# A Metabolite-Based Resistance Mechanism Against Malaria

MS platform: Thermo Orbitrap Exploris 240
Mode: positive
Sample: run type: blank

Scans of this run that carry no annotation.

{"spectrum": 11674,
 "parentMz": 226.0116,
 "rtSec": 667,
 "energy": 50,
 "mz_values": [86.1110, 79.5199],
 "intensity_values": [999, 824]}

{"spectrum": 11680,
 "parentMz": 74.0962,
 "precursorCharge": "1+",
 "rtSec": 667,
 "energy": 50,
 "mz_values": [74.0963, 46.0650],
 "intensity_values": [999, 101]}

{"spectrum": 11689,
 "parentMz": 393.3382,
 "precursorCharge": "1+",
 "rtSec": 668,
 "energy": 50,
 "mz_values": [322.2540, 158.3340, 228.4415, 78.9063, 101.4748],
 "intensity_values": [999, 292, 228, 220, 220]}

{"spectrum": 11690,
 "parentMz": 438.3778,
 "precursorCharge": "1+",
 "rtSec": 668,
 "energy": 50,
 "mz_values": [89.0599, 108.7790, 210.8192, 61.2631, 360.6280, 176.2461],
 "intensity_values": [999, 950, 941, 928, 912, 897]}

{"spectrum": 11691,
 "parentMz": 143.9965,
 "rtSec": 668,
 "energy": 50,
 "mz_values": [72.0808, 53.4484, 89.4008],
 "intensity_values": [999, 236, 219]}

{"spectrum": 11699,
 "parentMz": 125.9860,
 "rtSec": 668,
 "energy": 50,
 "mz_values": [84.9593, 102.5354, 95.7199, 95.6625, 91.3907, 45.8327],
 "intensity_values": [999, 794, 792, 779, 703, 695]}

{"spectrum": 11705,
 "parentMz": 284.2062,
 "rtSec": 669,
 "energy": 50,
 "mz_values": [61.3205, 174.0583, 162.6020, 60.3220, 57.8131, 55.7804, 51.5112],
 "intensity_values": [999, 931, 879, 867, 849, 822, 775]}

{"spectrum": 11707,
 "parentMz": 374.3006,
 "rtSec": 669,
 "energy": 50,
 "mz_values": [257.1708, 357.4348, 279.1299, 66.4731, 107.4180],
 "intensity_values": [999, 802, 763, 756, 727]}

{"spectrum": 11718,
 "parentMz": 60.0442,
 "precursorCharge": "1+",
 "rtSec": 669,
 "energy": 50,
 "mz_values": [60.0443, 43.0178, 42.0337, 40.3300, 41.8839],
 "intensity_values": [999, 360, 22, 10, 10]}

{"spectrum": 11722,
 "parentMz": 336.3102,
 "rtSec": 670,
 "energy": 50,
 "mz_values": [57.1879, 267.5475, 50.5046, 273.4796, 138.6366],
 "intensity_values": [999, 934, 897, 874, 866]}

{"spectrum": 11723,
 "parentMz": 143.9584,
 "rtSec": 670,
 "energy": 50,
 "mz_values": [72.0806, 108.5528, 65.8937, 45.2883, 62.3857, 74.2349, 89.2660, 68.4086, 81.6727, 42.6728],
 "intensity_values": [999, 236, 207, 206, 204, 190, 184, 184, 183, 180]}

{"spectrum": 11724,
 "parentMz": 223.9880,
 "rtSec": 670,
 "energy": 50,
 "mz_values": [56.2198, 52.3947, 67.5988, 189.5854, 60.5301],
 "intensity_values": [999, 975, 929, 872, 795]}
